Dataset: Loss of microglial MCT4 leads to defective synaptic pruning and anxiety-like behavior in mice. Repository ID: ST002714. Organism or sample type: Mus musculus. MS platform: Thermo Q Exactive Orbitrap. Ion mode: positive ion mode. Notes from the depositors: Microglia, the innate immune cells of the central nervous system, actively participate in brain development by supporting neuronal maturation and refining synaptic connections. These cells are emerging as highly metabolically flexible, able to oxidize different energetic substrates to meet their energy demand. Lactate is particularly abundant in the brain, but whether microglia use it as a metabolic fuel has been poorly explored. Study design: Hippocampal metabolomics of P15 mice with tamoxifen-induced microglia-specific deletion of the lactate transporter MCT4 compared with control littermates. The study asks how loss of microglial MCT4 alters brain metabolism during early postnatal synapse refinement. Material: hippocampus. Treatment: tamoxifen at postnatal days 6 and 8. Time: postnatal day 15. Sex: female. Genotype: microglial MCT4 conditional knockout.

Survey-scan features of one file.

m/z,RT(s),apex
111.039,90,2.1e6
98.512,91,2.1e7
90.526,91,1.3e7
89.507,91,5.0e6
81.521,91,3.3e6
99.014,91,1.3e6
99.512,92,7.5e5
110.522,93,1.9e6
98.512,93,2.1e7
70.013,94,1.2e6
182.985,95,1.5e7
83.060,95,1.3e7
113.964,95,1.9e7
131.974,95,7.0e6
159.969,95,3.6e6
143.997,95,1.8e6
180.990,95,8.7e5
158.962,95,1.2e6
90.526,96,1.1e7
83.060,98,1.1e7
220.118,98,1.0e6
70.013,99,8.5e5
159.969,99,3.0e6
83.060,100,1.3e7
113.964,100,1.8e7
98.512,100,2.0e7
194.118,100,3.3e6
89.507,101,5.4e6
98.512,102,2.0e7
83.061,102,1.4e7
298.097,102,3.1e6
239.149,102,2.2e6
261.131,102,1.5e6
232.155,102,9.7e5
153.139,103,2.9e6
275.110,103,8.0e5
188.071,103,1.7e7
205.097,103,1.5e7
146.060,103,9.8e5
111.039,103,3.1e6
81.521,103,2.8e6
76.039,103,2.2e6
300.202,103,1.4e6
344.228,104,1.6e6
102.034,104,2.1e7
388.254,104,1.0e6
139.988,104,9.0e5
94.045,104,7.4e5
83.060,104,3.7e7
246.170,104,1.5e6
130.159,105,3.5e6
83.060,106,6.1e7
89.507,106,8.8e6
110.522,106,7.0e6
137.988,106,1.1e6
154.990,106,4.9e7
139.018,106,6.6e6
109.023,106,5.4e6
152.995,106,3.2e6
138.996,106,1.4e6
155.991,106,8.7e5
110.519,107,1.1e6
69.045,107,8.3e5
201.160,107,2.1e6
102.091,107,1.0e6
110.020,107,8.9e7
111.519,107,1.5e6
114.074,107,1.5e6
83.060,108,9.7e7
112.018,108,1.3e6
170.097,108,1.3e6
204.106,108,9.3e5
198.128,108,7.6e5
196.017,108,6.2e6
110.522,108,6.2e6
122.547,108,5.9e6
130.534,108,1.6e6
144.982,108,1.2e6
109.522,108,1.0e6
131.534,108,1.0e6
224.012,108,9.8e5
180.045,108,8.1e5
83.060,109,1.1e8
109.023,109,4.1e6
114.073,111,2.0e6
83.060,112,1.1e8
84.058,112,9.3e5
407.756,112,8.3e5
105.042,112,8.0e5
404.222,112,7.3e5
84.064,113,5.1e6
141.102,113,7.3e5
183.078,114,4.6e6
140.011,114,1.2e6
98.984,114,1.2e6
83.060,115,8.3e7
760.586,115,3.2e6
782.570,115,1.6e6
732.555,115,7.9e5
83.060,116,9.8e7
83.060,118,4.6e7
83.060,119,2.8e7
83.060,122,7.6e6
83.060,127,2.7e6
338.342,139,4.3e6
83.060,144,2.3e6
760.586,163,1.1e6
144.982,168,8.9e5
282.279,170,5.5e6
83.060,171,3.0e6
83.060,175,2.5e6
144.982,175,7.6e5
83.060,182,2.6e6
101.071,183,7.4e5
83.060,186,2.0e6
83.060,191,1.6e6
144.982,198,1.1e6
144.982,200,1.4e6
105.042,200,1.0e6
105.042,205,1.2e6
83.060,205,1.4e6
83.060,207,1.3e6
144.982,210,2.4e6
83.060,218,1.6e6
144.982,218,1.4e6
83.060,226,3.7e6
90.977,227,5.9e6
110.521,227,2.6e7
105.042,227,1.4e7
153.139,227,1.4e7
69.045,227,5.2e6
247.167,227,4.4e6
150.128,227,4.1e6
122.097,227,3.0e6
304.894,227,2.6e6
124.087,227,2.4e6
74.097,227,2.0e6
101.071,227,1.8e6
355.876,227,1.7e6
209.946,227,1.6e6
113.071,227,1.2e6
136.112,227,1.1e6
236.907,227,1.1e6
760.586,227,1.0e6
74.060,227,9.8e5
171.993,227,8.0e5
782.569,227,7.9e5
86.097,227,7.5e5
109.522,227,1.7e7
132.531,227,8.8e6
81.521,227,4.2e6
181.988,227,3.6e6
153.994,227,3.3e6
97.969,227,3.3e6
327.918,227,2.3e6
130.035,227,7.8e5
204.020,227,7.6e5
205.017,227,3.7e7
144.982,227,2.2e7
139.988,227,1.7e7
163.991,227,1.1e7
181.015,227,7.2e6
203.022,227,2.4e6
133.530,227,1.2e6
129.536,227,1.2e6
208.015,227,1.0e6
91.505,227,9.0e5
132.035,228,2.7e6
209.013,228,1.5e6
154.983,228,1.0e6
133.033,228,7.4e5
110.020,228,7.8e8
102.034,228,1.5e8
182.985,228,1.5e8
83.060,228,1.1e8
122.547,228,7.6e7
89.507,228,7.5e7
110.521,228,7.2e7
109.023,228,4.9e7
138.996,228,4.5e7
328.915,228,3.6e7
196.017,228,3.2e7
167.013,228,3.2e7
130.534,228,2.9e7
131.534,228,2.8e7
98.512,228,2.7e7
224.012,228,2.0e7
111.519,228,1.7e7
111.039,228,1.5e7
102.536,228,1.2e7
137.988,228,1.2e7
141.959,228,1.1e7
132.531,228,1.0e7
180.022,228,9.5e6
312.943,228,9.3e6
180.990,228,9.1e6
287.889,228,7.8e6
208.039,228,7.0e6
123.049,228,6.8e6
174.999,228,6.1e6
90.526,228,6.0e6
169.978,228,5.5e6
68.993,228,5.0e6
326.920,228,4.7e6
128.951,228,4.2e6
97.969,228,4.2e6
90.008,228,4.1e6
94.045,228,4.0e6
180.045,228,3.9e6
271.916,228,3.8e6
88.509,228,3.6e6
407.756,228,3.4e6
90.507,228,3.2e6
109.524,228,3.1e6
185.984,228,3.0e6
104.030,228,2.8e6
186.981,228,2.8e6
131.035,228,2.4e6
140.986,228,2.4e6
137.000,228,2.1e6
113.017,228,2.0e6
111.984,228,1.9e6
102.533,228,1.8e6
194.022,228,1.8e6
331.913,228,1.7e6
200.996,228,1.7e6
418.748,228,1.7e6
97.515,228,1.6e6
179.014,228,1.6e6
458.873,228,1.5e6
157.006,228,1.4e6
228.008,228,1.3e6
155.987,228,1.2e6
222.017,228,1.2e6
123.046,228,1.2e6
82.022,228,1.1e6
393.740,228,1.1e6
154.486,228,1.1e6
108.023,228,1.0e6
96.961,228,1.0e6
285.893,228,9.9e5
122.964,228,9.3e5
135.992,228,8.8e5
430.748,228,8.6e5
399.770,228,8.6e5
246.862,228,8.3e5
112.518,228,7.9e5
143.981,228,7.5e5
129.959,228,7.4e5
433.819,228,7.3e5
110.519,228,9.2e6
91.006,228,1.5e6
113.964,229,2.2e7
112.520,229,1.4e6
90.007,229,1.0e6
111.039,230,1.1e7
111.541,230,9.7e5
84.057,230,8.5e5
91.007,230,8.2e5
77.999,230,8.2e5
154.990,230,2.0e8
83.060,230,1.2e8
139.018,230,3.1e7
152.995,230,1.2e7
172.957,230,9.0e6
213.983,230,8.6e6
97.991,230,7.7e6
84.064,230,6.2e6
155.991,230,3.3e6
68.993,230,3.2e6
167.999,230,2.8e6
110.017,230,2.6e6
174.954,230,2.5e6
223.988,230,2.4e6
130.522,230,2.2e6
318.887,230,2.2e6
111.522,230,2.0e6
158.986,230,1.9e6
195.994,230,1.5e6
149.988,230,1.2e6
119.025,230,1.1e6
199.015,230,1.0e6
103.032,230,9.6e5
178.991,230,9.2e5
183.986,230,8.6e5
116.524,230,7.8e5
90.526,232,3.4e6
88.509,232,1.6e6
84.057,232,8.7e5
154.985,233,9.8e5
132.035,233,7.5e5
102.034,234,7.6e7
81.521,234,8.2e6
90.526,234,4.0e6
104.030,234,1.8e6
130.534,234,4.8e6
83.060,234,1.0e8
109.023,235,1.4e7
88.509,236,1.2e6
84.057,236,7.3e5
138.996,236,7.4e6
199.030,236,2.1e6
110.017,237,1.4e6
143.040,237,5.0e6
171.035,237,1.8e6
83.060,238,9.6e7
89.507,239,2.1e7
113.964,239,1.3e7
68.993,239,1.4e6
110.522,240,1.6e7
90.526,240,4.8e6
123.055,240,2.0e6
89.507,241,1.7e7
98.512,242,1.5e7
89.507,242,1.7e7
81.521,243,7.3e6
90.526,243,5.0e6
94.045,243,1.8e6
185.115,243,9.7e5
88.509,243,9.4e5
76.039,243,2.5e6
143.040,244,4.8e6
110.017,244,9.1e5
83.060,244,7.9e7
102.536,244,5.0e6
234.957,244,1.4e6
110.017,244,1.1e6
143.040,245,3.6e6
98.512,246,1.5e7
143.040,247,3.5e6
98.512,248,1.5e7
113.964,248,1.3e7
83.060,248,4.8e7
143.040,248,3.7e6
186.956,248,1.6e6
227.983,248,1.1e6
102.034,249,4.9e7
90.526,249,6.8e6
199.988,249,5.2e6
137.988,249,4.2e6
171.993,249,2.3e6
76.039,249,2.3e6
104.030,249,1.2e6
218.984,249,8.0e5
98.512,250,1.6e7
81.521,251,5.9e6
109.023,251,4.5e6
90.526,252,6.7e6
111.039,252,4.9e6
81.521,253,5.7e6
90.526,255,9.9e6
102.034,255,3.5e7
113.964,255,1.5e7
89.507,255,7.8e6
83.061,256,1.8e7
98.512,256,1.7e7
97.515,256,1.1e6
109.023,256,3.2e6
70.013,259,1.2e6
98.512,259,1.7e7
90.526,259,1.0e7
89.507,260,6.0e6
97.515,260,1.2e6
113.964,261,1.8e7
83.060,261,1.6e7
81.521,261,4.8e6
79.018,261,1.6e6
98.512,263,2.0e7
90.526,263,1.4e7
81.520,263,2.9e6
113.964,264,1.7e7
159.969,264,2.8e6
70.013,264,1.4e6
98.512,265,2.0e7
97.515,265,1.3e6
91.028,265,9.1e5
89.507,268,4.1e6
79.018,268,2.6e6
70.013,268,1.5e6
98.512,269,1.8e7
113.964,269,1.7e7
159.969,270,3.9e6
102.034,271,1.4e7
81.521,271,3.0e6
113.964,273,1.7e7
89.507,273,3.1e6
79.018,274,3.9e6
70.013,275,1.7e6
99.531,275,3.4e6
89.507,275,3.0e6
159.969,275,4.2e6
98.512,276,1.6e7
83.060,278,6.1e6
81.521,278,2.7e6
70.013,278,1.7e6
113.964,280,1.7e7
131.974,280,6.7e6
159.969,280,4.7e6
141.959,280,7.3e6
83.061,281,7.0e6
